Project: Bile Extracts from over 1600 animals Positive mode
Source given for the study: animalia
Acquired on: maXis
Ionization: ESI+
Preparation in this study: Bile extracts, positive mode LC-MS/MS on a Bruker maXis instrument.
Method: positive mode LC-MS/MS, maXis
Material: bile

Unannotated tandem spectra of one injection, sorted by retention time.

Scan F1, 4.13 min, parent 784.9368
# major, over 30%
462.2662 / 480.2765 / 498.2869 / 538.2794
# moderate, 5 to 30%
337.2498 / 338.2537 / 413.2625 / 463.2688 / 464.2662 / 481.2811 / 482.2757 / 499.2872 / 502.2586 / 516.2980 / 517.3055 / 520.2678 / 521.2670 / 539.2838 / 540.2792
# minor, up to 5%
208.0632 / 462.1586 / 465.2703

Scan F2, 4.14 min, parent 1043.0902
# major, over 30%
462.2657 / 480.2768 / 498.2866 / 516.2979 / 538.2783 / 1031.5919 / 1032.5978
# moderate, 5 to 30%
337.2531 / 463.2671 / 464.2656 / 481.2795 / 482.2761 / 499.2915 / 500.2847 / 517.3000 / 518.2986 / 520.2740 / 533.3240 / 539.2827 / 540.2771 / 1033.5963 / 1034.5958

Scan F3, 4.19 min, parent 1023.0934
# major, over 30%
462.2660 / 480.2765 / 481.2804 / 498.2866 / 516.2985
# moderate, 5 to 30%
463.2684 / 464.2671 / 482.2760 / 499.2900 / 500.2908 / 517.3003 / 518.2999 / 1013.5853 / 1014.5870 / 1015.5865
# minor, up to 5%
337.2509 / 483.2776 / 520.2684 / 538.2811 / 995.5711 / 996.5818 / 1016.5771

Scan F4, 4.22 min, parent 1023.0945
# major, over 30%
462.2665 / 480.2764 / 498.2867 / 516.2973
# moderate, 5 to 30%
463.2709 / 464.2672 / 481.2794 / 482.2745 / 499.2900 / 500.2894 / 517.3032 / 520.2651 / 538.2827 / 1013.5844 / 1014.5861 / 1015.5878
# minor, up to 5%
337.2524 / 518.2974 / 521.2689 / 539.2864 / 995.5760 / 1016.5800

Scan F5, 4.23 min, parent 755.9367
# major, over 30%
462.2661 / 480.2760 / 481.2791 / 498.2873
# moderate, 5 to 30%
126.0239 / 337.2525 / 463.2688 / 464.2677 / 482.2803 / 499.2924
# minor, up to 5%
159.1161 / 208.0659 / 227.1412 / 319.2381 / 338.2536 / 355.2583 / 462.1325 / 483.2794 / 498.1968 / 500.2959 / 516.2991 / 520.2696

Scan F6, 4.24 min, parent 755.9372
# major, over 30%
462.2661 / 480.2769 / 498.2886
# moderate, 5 to 30%
126.0232 / 337.2524 / 338.2560 / 355.2605 / 463.2701 / 464.2725 / 481.2792 / 482.2772 / 499.2874
# minor, up to 5%
208.0632 / 227.1440 / 319.2430 / 337.1800 / 339.2560 / 483.2712 / 500.2934 / 516.2995 / 517.3052 / 520.2662

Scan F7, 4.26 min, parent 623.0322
# major, over 30%
477.9898 / 540.0056 / 558.0178 / 623.0316
# moderate, 5 to 30%
289.9427 / 331.9538 / 351.9577 / 393.9708 / 413.9759 / 415.9726 / 455.9888 / 457.9836 / 475.9946 / 541.0114
# minor, up to 5%
269.9368 / 291.9405 / 333.9504 / 353.9545 / 373.9645 / 395.9655 / 478.9858 / 559.0187

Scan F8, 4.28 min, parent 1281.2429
# major, over 30%
480.2778 / 498.2872 / 516.3022 / 517.2996 / 538.2817
# moderate, 5 to 30%
462.2645 / 481.2767 / 499.2928 / 520.2686 / 521.2748 / 539.2847 / 565.4065 / 995.5832 / 996.5707 / 997.5623 / 1013.5843 / 1014.5402 / 1014.5784 / 1015.5853 / 1031.5999 / 1032.5973 / 1035.5450

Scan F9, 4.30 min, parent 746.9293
# major, over 30%
464.2797 / 480.2756
# moderate, 5 to 30%
126.0242 / 337.2516 / 355.2619 / 462.2664 / 463.2702 / 465.2835 / 481.2789 / 482.2869 / 498.2874 / 499.2907
# minor, up to 5%
201.1661 / 208.0651 / 319.2372 / 338.2564 / 339.2689 / 356.2651 / 466.2781 / 483.2883 / 484.2884 / 500.2936

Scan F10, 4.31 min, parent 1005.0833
# major, over 30%
464.2805 / 465.2849 / 466.2819 / 482.2918
# moderate, 5 to 30%
462.2662 / 467.2832 / 480.2780 / 483.2954 / 484.2935 / 498.2878 / 500.3002 / 501.3036 / 516.3021 / 1000.6066
# minor, up to 5%
481.2795 / 485.2908 / 499.2908 / 502.3020 / 520.2712 / 522.2844 / 999.6001 / 1001.6024

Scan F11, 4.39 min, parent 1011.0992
# major, over 30%
464.2814 / 482.2908 / 522.2864
# moderate, 5 to 30%
462.2640 / 465.2848 / 466.2839 / 480.2770 / 483.2954 / 498.2843 / 500.3036 / 504.2738 / 516.2963 / 523.2899 / 524.2888 / 999.6005 / 1000.6062
# minor, up to 5%
463.2671 / 481.2759 / 484.2944 / 499.2912 / 501.3049 / 517.3069

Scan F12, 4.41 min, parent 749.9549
# major, over 30%
464.2811 / 465.2840
# moderate, 5 to 30%
466.2800 / 482.2929
# minor, up to 5%
126.0241 / 175.1485 / 201.1637 / 208.0636 / 215.1799 / 288.1287 / 321.2558 / 339.2665 / 340.2696 / 467.2897 / 483.2958 / 484.2929 / 500.3042

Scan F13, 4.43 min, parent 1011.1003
# major, over 30%
464.2807 / 482.2916 / 522.2839
# moderate, 5 to 30%
462.2641 / 465.2840 / 466.2847 / 480.2788 / 483.2912 / 498.2864 / 500.3022 / 501.3059 / 504.2726 / 516.2981 / 523.2883 / 524.2880 / 999.6063 / 1000.6087
# minor, up to 5%
467.2865 / 484.2975 / 486.2623 / 505.2777 / 1001.6166

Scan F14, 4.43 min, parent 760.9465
# major, over 30%
464.2806 / 465.2847 / 522.2844
# moderate, 5 to 30%
462.2667 / 466.2838 / 482.2917 / 483.2969 / 486.2629 / 487.2674 / 504.2769 / 505.2783 / 523.2856
# minor, up to 5%
148.0042 / 208.0619 / 339.2739 / 463.2661 / 467.2823 / 480.2800 / 488.2575 / 500.2993 / 506.2721 / 524.2849

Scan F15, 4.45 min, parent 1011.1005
# major, over 30%
464.2814 / 482.2923 / 522.2850
# moderate, 5 to 30%
462.2624 / 465.2855 / 466.2845 / 480.2774 / 483.2933 / 498.2896 / 500.3044 / 504.2753 / 523.2881 / 524.2858 / 999.6137 / 1000.6152
# minor, up to 5%
481.2803 / 484.2972 / 486.2617 / 501.3025 / 505.2823 / 516.2954 / 1001.6086

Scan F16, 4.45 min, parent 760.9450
# major, over 30%
464.2809 / 465.2847 / 522.2857
# moderate, 5 to 30%
466.2807 / 482.2920 / 486.2653 / 487.2686 / 504.2710 / 505.2761 / 523.2861 / 524.2853
# minor, up to 5%
148.0042 / 201.1679 / 339.2608 / 462.2614 / 464.1361 / 467.2899 / 480.2615 / 483.2953 / 484.2976 / 500.2983 / 522.1726

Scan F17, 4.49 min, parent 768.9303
# major, over 30%
464.2812
# moderate, 5 to 30%
465.2851 / 466.2815 / 482.2905 / 486.2618 / 502.2311 / 504.2755 / 522.2852 / 523.2936
# minor, up to 5%
201.1612 / 208.0638 / 215.1828 / 339.2702 / 462.2595 / 467.2946 / 483.2777 / 487.2702 / 500.3012 / 503.2354 / 504.1913 / 505.2747 / 524.2843

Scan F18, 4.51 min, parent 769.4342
# major, over 30%
464.2807 / 465.2802 / 522.2858
# moderate, 5 to 30%
466.2896 / 482.2938 / 486.2665 / 502.2244 / 504.2740 / 523.2849
# minor, up to 5%
135.1194 / 201.1713 / 208.0681 / 215.1806 / 321.2583 / 339.2614 / 483.2929 / 500.3058 / 505.2667 / 520.2465 / 524.2805 / 538.2796 / 544.2620

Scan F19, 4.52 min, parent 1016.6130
# major, over 30%
464.2811 / 465.2845
# moderate, 5 to 30%
462.2646 / 466.2825 / 480.2785 / 482.2931 / 483.2940 / 500.3011 / 504.2751 / 522.2870 / 523.2901
# minor, up to 5%
337.2530 / 339.2651 / 463.2685 / 484.2924 / 486.2623 / 487.2651 / 498.2869 / 524.2789 / 965.5081 / 966.5179 / 999.6135

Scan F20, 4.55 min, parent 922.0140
# major, over 30%
464.2824 / 922.0190
# moderate, 5 to 30%
465.2854
# minor, up to 5%
107.0924 / 126.0256 / 208.0659 / 215.1396 / 355.1258 / 355.2553 / 410.1089 / 430.2823 / 464.2119 / 466.2715 / 482.2532 / 482.2927 / 565.9684 / 677.9473 / 677.9963 / 789.9964

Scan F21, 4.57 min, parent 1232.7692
# major, over 30%
430.2959 / 464.2818 / 466.3170 / 467.3195 / 482.2939 / 500.3067
# moderate, 5 to 30%
412.2879 / 431.2990 / 448.2589 / 448.3034 / 465.2829 / 467.2794 / 482.2304 / 483.2960 / 500.2482 / 965.6226 / 966.6367 / 967.6366 / 999.5041 / 999.6074 / 1000.6135 / 1001.6040

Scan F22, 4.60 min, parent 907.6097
# major, over 30%
354.2780 / 372.2845 / 464.2830
# moderate, 5 to 30%
215.1836 / 337.2467 / 338.2469 / 339.2423 / 354.2084 / 355.2814 / 373.2931 / 390.2966 / 408.3140 / 409.2781 / 409.3154 / 465.2877 / 466.2878 / 482.2902
# minor, up to 5%
227.1383 / 356.2845 / 372.2038 / 408.1959 / 408.2486

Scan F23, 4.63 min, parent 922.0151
# major, over 30%
922.0143
# moderate, 5 to 30%
464.2402 / 464.2850
# minor, up to 5%
109.0978 / 314.1400 / 339.2494 / 382.2047 / 419.2971 / 464.1768 / 465.2477 / 465.2951 / 482.2784 / 495.3598 / 500.3137 / 522.2654 / 565.9633 / 789.9661 / 790.0092

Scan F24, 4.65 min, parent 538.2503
# major, over 30%
538.2519
# moderate, 5 to 30%
123.0597 / 502.2269 / 520.2368
# minor, up to 5%
109.1041 / 148.0084 / 199.1453 / 254.1978 / 255.2003 / 363.3041 / 381.3162 / 438.2498 / 438.3248 / 439.3503 / 484.2365 / 502.1570 / 503.2261 / 504.2162 / 518.2125 / 520.1510 / 521.2397 / 522.2380

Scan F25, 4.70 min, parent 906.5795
# major, over 30%
464.2811
# moderate, 5 to 30%
426.3002 / 465.2848 / 466.2775 / 482.3001
# minor, up to 5%
126.0253 / 208.0696 / 302.1359 / 339.2647 / 340.2737 / 353.2653 / 371.2473 / 372.2958 / 389.2668 / 444.3117 / 445.3140 / 462.3154 / 480.3375 / 481.3253 / 483.2865 / 484.2836 / 500.3024

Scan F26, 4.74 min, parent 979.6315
# major, over 30%
426.3008 / 444.3128 / 464.2806 / 465.2877 / 478.2595
# moderate, 5 to 30%
208.0704 / 337.2469 / 338.2606 / 339.2746 / 353.2515 / 427.3048 / 445.3205 / 462.2767 / 462.3250 / 466.2625 / 466.2829 / 479.2668 / 480.2750 / 480.3311 / 482.3073 / 522.2723 / 544.2686

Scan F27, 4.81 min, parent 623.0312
# major, over 30%
477.9902 / 540.0063 / 558.0173 / 623.0322
# moderate, 5 to 30%
289.9425 / 331.9537 / 351.9596 / 353.9556 / 373.9634 / 393.9697 / 413.9749 / 415.9717 / 455.9848 / 475.9949 / 478.9815 / 541.0114 / 559.0201
# minor, up to 5%
287.9496 / 291.9389 / 333.9454 / 411.9828 / 457.9879

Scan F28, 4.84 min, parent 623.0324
# major, over 30%
477.9888 / 540.0056 / 558.0181 / 623.0327
# moderate, 5 to 30%
125.9950 / 289.9443 / 331.9536 / 351.9630 / 393.9714 / 413.9802 / 415.9760 / 455.9866 / 457.9846 / 475.9951 / 478.9917 / 541.0060
# minor, up to 5%
269.9377 / 287.9441 / 291.9369 / 333.9441 / 353.9548 / 373.9659

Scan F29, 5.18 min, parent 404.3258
# major, over 30%
331.3100 / 358.3192 / 404.3239
# moderate, 5 to 30%
95.0639 / 332.3131 / 359.3229 / 360.3369 / 361.3361
# minor, up to 5%
107.0652 / 121.0760 / 122.0754 / 123.0868 / 130.0858 / 136.0983 / 147.1156 / 166.0644 / 177.1376 / 266.2761 / 329.2927 / 333.3081 / 343.3169 / 344.3088

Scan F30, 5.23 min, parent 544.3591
# major, over 30%
544.3637
# moderate, 5 to 30%
149.9938 / 184.0706 / 264.2708 / 395.3243 / 413.2620 / 431.2731 / 444.3178 / 493.9970 / 526.3486 / 542.2454
# minor, up to 5%
148.0035 / 148.1043 / 159.1201 / 173.1325 / 205.0874 / 233.1829 / 286.1827 / 298.1206 / 377.3138 / 378.3363 / 385.1105

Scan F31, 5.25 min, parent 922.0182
# major, over 30%
922.0128
# moderate, 5 to 30%
255.2078 / 462.2689 / 464.2845 / 470.3211 / 471.3050 / 472.3373 / 473.3225 / 522.2183 / 523.2476 / 544.2455 / 545.2534 / 550.2762 / 805.0111 / 903.7721
# minor, up to 5%
353.2451

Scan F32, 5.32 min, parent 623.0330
# major, over 30%
477.9903 / 540.0063 / 558.0152 / 623.0324
# moderate, 5 to 30%
269.9364 / 287.9482 / 289.9447 / 331.9546 / 351.9582 / 352.9463 / 373.9639 / 393.9697 / 413.9801 / 415.9710 / 455.9886 / 457.9805 / 475.9946 / 478.9836 / 541.0093
# minor, up to 5%
125.9943 / 329.9608 / 559.0240

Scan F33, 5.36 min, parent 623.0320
# major, over 30%
477.9891 / 540.0044 / 558.0179 / 623.0303
# moderate, 5 to 30%
289.9436 / 322.2702 / 331.9520 / 351.9591 / 353.9573 / 393.9695 / 413.9771 / 415.9698 / 455.9875 / 457.9728 / 475.9938 / 541.0151
# minor, up to 5%
269.9410 / 287.9498 / 290.9273 / 291.9414 / 349.9646 / 559.0120

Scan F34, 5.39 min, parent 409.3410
# major, over 30%
129.1037 / 130.0883 / 147.1139 / 409.3391
# moderate, 5 to 30%
131.0925 / 373.3147
# minor, up to 5%
95.0909 / 97.0682 / 109.1049 / 111.0838 / 116.0690 / 133.1024 / 147.0760 / 161.1313 / 175.1499 / 178.1633 / 245.2231 / 334.3300 / 346.2961 / 355.2191 / 355.2590 / 391.3355

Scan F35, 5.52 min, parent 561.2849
# major, over 30%
142.9404 / 561.2809
# moderate, 5 to 30%
148.0006 / 160.9523 / 441.3253 / 528.3091
# minor, up to 5%
121.1009 / 144.9353 / 149.0097 / 184.0771 / 227.1889 / 264.1043 / 271.2365 / 322.2729 / 437.3226 / 442.3480 / 459.3019 / 464.2914 / 506.3075 / 526.2941 / 544.3157 / 545.3351

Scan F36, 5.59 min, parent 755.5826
# major, over 30%
255.2117 / 327.2656 / 357.2783
# moderate, 5 to 30%
165.1179 / 181.1235 / 189.1671 / 201.1610 / 215.1728 / 229.2019 / 256.2188 / 257.2303 / 273.2187 / 275.1973 / 309.2494 / 310.2556 / 328.2756 / 339.2760 / 345.2753 / 346.2835 / 358.2839 / 359.2109 / 361.2346

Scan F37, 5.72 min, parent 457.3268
# major, over 30%
457.3275
# moderate, 5 to 30%
120.0823 / 130.0892 / 133.1044 / 147.1183 / 166.0994 / 173.0423 / 185.0876 / 187.1515 / 195.0781 / 244.1156 / 279.1462 / 284.2826 / 285.1822 / 304.1514 / 376.3100 / 393.2276 / 455.3079
# minor, up to 5%
107.0839 / 109.1017 / 199.1284 / 244.2137

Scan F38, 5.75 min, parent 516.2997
# major, over 30%
184.0751
# moderate, 5 to 30%
104.1083 / 125.0012 / 126.0239 / 227.1355 / 258.1064 / 319.2461 / 337.2503 / 462.2646 / 464.2771
# minor, up to 5%
148.0068 / 161.1355 / 185.1337 / 199.1489 / 201.1630 / 208.0610 / 209.1349 / 227.1799 / 339.2645 / 457.3254 / 463.2772 / 502.3065

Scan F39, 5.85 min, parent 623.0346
# major, over 30%
477.9889 / 540.0056 / 558.0141 / 623.0322
# moderate, 5 to 30%
269.9367 / 289.9424 / 331.9542 / 333.9486 / 351.9595 / 353.9555 / 393.9675 / 413.9712 / 415.9713 / 455.9846 / 457.9845 / 475.9895 / 478.9973 / 541.0111
# minor, up to 5%
291.9376 / 371.9731 / 373.9629 / 395.9689

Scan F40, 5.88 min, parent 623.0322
# major, over 30%
477.9858 / 540.0089 / 558.0161 / 623.0327
# moderate, 5 to 30%
125.9872 / 247.9366 / 269.9369 / 287.9483 / 289.9381 / 329.9593 / 331.9539 / 351.9630 / 353.9587 / 373.9657 / 393.9685 / 413.9750 / 415.9699 / 455.9898 / 457.9870 / 475.9941 / 541.0063 / 559.0173

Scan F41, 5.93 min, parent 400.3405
# major, over 30%
341.2634 / 400.3381
# moderate, 5 to 30%
95.0881 / 109.0943 / 124.9953 / 137.1304 / 144.1051 / 239.2396 / 257.2338 / 281.2244 / 283.2606
# minor, up to 5%
127.1074 / 135.1251 / 144.0746 / 185.1406 / 187.1407 / 227.1813 / 228.9650 / 234.1508 / 239.1399 / 271.2441 / 342.2740

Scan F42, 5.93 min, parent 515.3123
# major, over 30%
459.2468
# moderate, 5 to 30%
104.1091 / 146.9833 / 313.2723 / 460.2494
# minor, up to 5%
184.0758 / 240.0985 / 314.2703 / 337.2488 / 338.2530 / 415.2162 / 462.2640 / 478.3229

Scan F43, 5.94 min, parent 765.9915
# major, over 30%
104.1095 / 518.3195
# moderate, 5 to 30%
184.0708 / 459.1464 / 459.2423 / 460.2593 / 461.2583 / 496.3362 / 497.3445 / 518.2155 / 518.2498 / 519.3209 / 520.3112
# minor, up to 5%
129.1154 / 253.1498 / 293.0890 / 296.2638 / 330.0800 / 460.0786 / 467.2234 / 491.1578 / 622.3019

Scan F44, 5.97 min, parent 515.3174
# major, over 30%
459.2460
# moderate, 5 to 30%
104.1099 / 146.9834 / 313.2725 / 460.2453 / 462.2717
# minor, up to 5%
104.0741 / 126.0233 / 184.0745 / 208.0709 / 213.1649 / 223.1497 / 227.1446 / 319.2363 / 337.2563 / 338.2594 / 415.2269 / 459.1009 / 462.1633 / 462.2475 / 463.2736 / 464.2811

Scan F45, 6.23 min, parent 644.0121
# major, over 30%
188.0940 / 341.3041
# moderate, 5 to 30%
134.0561 / 140.0687 / 152.0704 / 206.1052 / 220.0357 / 255.2079 / 294.0736 / 337.2504 / 341.2334 / 342.3073 / 463.2224 / 471.2829 / 542.3299 / 560.3444
# minor, up to 5%
106.0703 / 122.0640 / 140.0440 / 170.0741 / 543.3117 / 608.3589

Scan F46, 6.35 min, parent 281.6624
# major, over 30%
149.0237 / 190.9637 / 228.9762
# moderate, 5 to 30%
133.1034 / 136.9319 / 150.0323 / 154.9408 / 161.1299 / 172.9528 / 184.0748 / 195.9681 / 210.9649 / 216.9787 / 246.9846 / 272.0110
# minor, up to 5%
95.0892 / 123.0933 / 184.0224 / 189.9894 / 192.9521 / 230.9918 / 240.0952

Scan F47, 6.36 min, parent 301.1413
# major, over 30%
136.9356 / 184.0730 / 190.9642 / 228.9790
# moderate, 5 to 30%
124.9966 / 143.0897 / 154.9435 / 172.9518 / 192.9617 / 201.1242 / 204.1755 / 205.1752 / 208.9776 / 210.9700 / 230.9892 / 240.0938 / 246.9915 / 254.9924 / 299.1751
# minor, up to 5%
194.9654 / 201.1595 / 237.1278

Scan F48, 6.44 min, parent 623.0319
# major, over 30%
477.9884 / 540.0025 / 558.0161 / 623.0297
# moderate, 5 to 30%
269.9382 / 289.9474 / 290.9242 / 291.9369 / 311.9403 / 329.9582 / 331.9518 / 351.9561 / 353.9520 / 393.9714 / 395.9674 / 413.9764 / 415.9710 / 455.9856 / 457.9765 / 475.9898 / 478.9794 / 541.0089

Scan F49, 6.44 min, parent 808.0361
# major, over 30%
546.3510
# moderate, 5 to 30%
104.1110 / 487.2748 / 547.3508 / 548.3577
# minor, up to 5%
105.1123 / 146.9854 / 184.0757 / 487.1973 / 488.1631 / 488.2801 / 489.2625 / 489.2927 / 524.3647 / 538.3731 / 539.3879 / 543.3517 / 547.2365 / 547.2821 / 549.3369 / 749.5276 / 804.9933

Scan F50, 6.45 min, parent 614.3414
# major, over 30%
146.9809 / 487.2754 / 488.2735 / 546.3538
# moderate, 5 to 30%
104.1080 / 184.0472 / 184.0821 / 341.3090 / 465.2324 / 487.1646 / 488.1996 / 489.2614 / 489.2921 / 506.3654 / 547.3320 / 547.3625 / 548.3440
# minor, up to 5%
124.0327 / 206.0639 / 215.1832 / 507.3330 / 546.1544

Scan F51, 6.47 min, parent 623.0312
# major, over 30%
477.9896 / 540.0049 / 558.0137 / 623.0323
# moderate, 5 to 30%
269.9325 / 287.9372 / 289.9453 / 331.9528 / 351.9597 / 373.9613 / 393.9712 / 413.9775 / 415.9771 / 455.9860 / 457.9811 / 475.9938 / 478.9927 / 541.0059
# minor, up to 5%
125.9971 / 290.9226 / 353.9619 / 395.9677

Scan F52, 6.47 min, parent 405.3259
# major, over 30%
405.3252
# minor, up to 5%
110.0427 / 182.0493 / 182.0772 / 183.0699 / 184.0685 / 195.0898 / 196.0977 / 209.1116 / 225.0445 / 360.8139 / 374.2989 / 374.3179

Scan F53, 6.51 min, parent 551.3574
# major, over 30%
184.0731 / 551.3499
# moderate, 5 to 30%
104.1090 / 185.0761 / 208.0011 / 341.3036 / 443.2519 / 461.2641 / 462.2586
# minor, up to 5%
120.9692 / 194.9570 / 195.0003 / 209.0000 / 258.1074 / 342.2950 / 343.2861 / 367.3224 / 444.2663 / 463.2994 / 490.2755 / 548.2761 / 549.2820

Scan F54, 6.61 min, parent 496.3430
# major, over 30%
184.0759
# moderate, 5 to 30%
104.0877 / 104.1119 / 155.0131 / 259.0724 / 265.2545 / 324.3304 / 355.3254
# minor, up to 5%
103.0589 / 147.1173 / 154.9774 / 168.0490 / 185.0802 / 209.1368 / 253.1959 / 259.0491 / 282.2935 / 307.2347 / 313.2808 / 340.2970 / 343.2198 / 358.2882

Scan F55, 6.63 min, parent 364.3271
# major, over 30%
364.3232
# moderate, 5 to 30%
126.0653 / 139.0785
# minor, up to 5%
124.0232 / 124.0569 / 140.0845 / 143.0908 / 146.0314 / 159.1186 / 173.1181 / 180.1015 / 201.1506 / 219.2121 / 227.1788 / 272.1531 / 294.3229 / 336.3406 / 362.3583

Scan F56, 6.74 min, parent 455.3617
# major, over 30%
144.0838 / 168.0812 / 378.3144 / 382.3440 / 438.3327
# moderate, 5 to 30%
130.0662 / 146.0621 / 169.0846 / 182.0939 / 188.0702 / 200.0733 / 202.0857 / 228.1014 / 379.3196 / 380.3283 / 383.3484 / 392.3312 / 393.3333 / 438.2706 / 439.2869 / 439.3357 / 440.3417

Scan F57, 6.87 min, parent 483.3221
# major, over 30%
157.0772 / 175.0877 / 203.0827
# moderate, 5 to 30%
130.0662 / 132.0835 / 158.0609 / 159.0580 / 159.0913 / 160.0954 / 168.0804 / 176.0778 / 177.0990 / 180.0763 / 184.0826 / 185.0687 / 204.0676 / 204.0797 / 221.0966 / 222.0779 / 308.3377 / 480.3851 / 481.3797

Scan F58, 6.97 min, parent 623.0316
# major, over 30%
477.9904 / 540.0052 / 558.0172 / 623.0340
# moderate, 5 to 30%
274.9295 / 329.9601 / 331.9536 / 333.9490 / 351.9555 / 352.9384 / 353.9481 / 373.9643 / 391.9761 / 393.9676 / 413.9755 / 415.9733 / 455.9850 / 457.9829 / 475.9919 / 478.9853 / 541.0115 / 559.0206

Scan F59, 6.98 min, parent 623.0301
# major, over 30%
477.9857 / 540.0073 / 558.0164 / 623.0296
# moderate, 5 to 30%
245.9382 / 287.9453 / 289.9425 / 331.9536 / 349.9632 / 351.9641 / 353.9604 / 393.9700 / 411.9847 / 413.9790 / 415.9691 / 455.9876 / 457.9839 / 475.9906 / 478.9806 / 541.0046
# minor, up to 5%
269.9386 / 311.9525

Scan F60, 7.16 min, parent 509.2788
# major, over 30%
509.2787
# moderate, 5 to 30%
98.9848 / 140.0708 / 147.0829 / 181.0783 / 184.0740 / 203.0824 / 209.1243 / 283.2568 / 331.2280 / 367.1832 / 368.1928 / 373.2086 / 397.1428 / 453.2147 / 454.2215 / 507.3255

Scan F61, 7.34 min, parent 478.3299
# major, over 30%
120.0835 / 166.0860
# moderate, 5 to 30%
103.0560 / 117.0673 / 119.0840 / 121.0852 / 129.0723 / 131.0844 / 133.1021 / 135.1202 / 145.1039 / 161.1302 / 167.0917 / 171.1187 / 201.1649
# minor, up to 5%
105.0735 / 131.0473 / 146.0598 / 149.0624 / 149.1313 / 159.1247 / 185.1275

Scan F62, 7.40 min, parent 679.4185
# major, over 30%
679.4170
# moderate, 5 to 30%
133.0641 / 135.0025 / 184.0771 / 349.1763 / 349.2105 / 351.2255 / 352.2209 / 373.2113 / 375.2252 / 376.2239 / 395.2818 / 415.1409 / 417.1754 / 449.5329 / 544.2703 / 621.9460 / 622.0190
# minor, up to 5%
185.0794

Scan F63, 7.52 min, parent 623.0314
# major, over 30%
475.9897 / 477.9877 / 540.0035 / 558.0174 / 623.0306
# moderate, 5 to 30%
269.9359 / 287.9482 / 289.9393 / 331.9545 / 351.9599 / 353.9557 / 373.9617 / 391.9737 / 393.9716 / 395.9667 / 413.9821 / 415.9679 / 416.9470 / 455.9895 / 457.9745 / 541.0052 / 559.0136
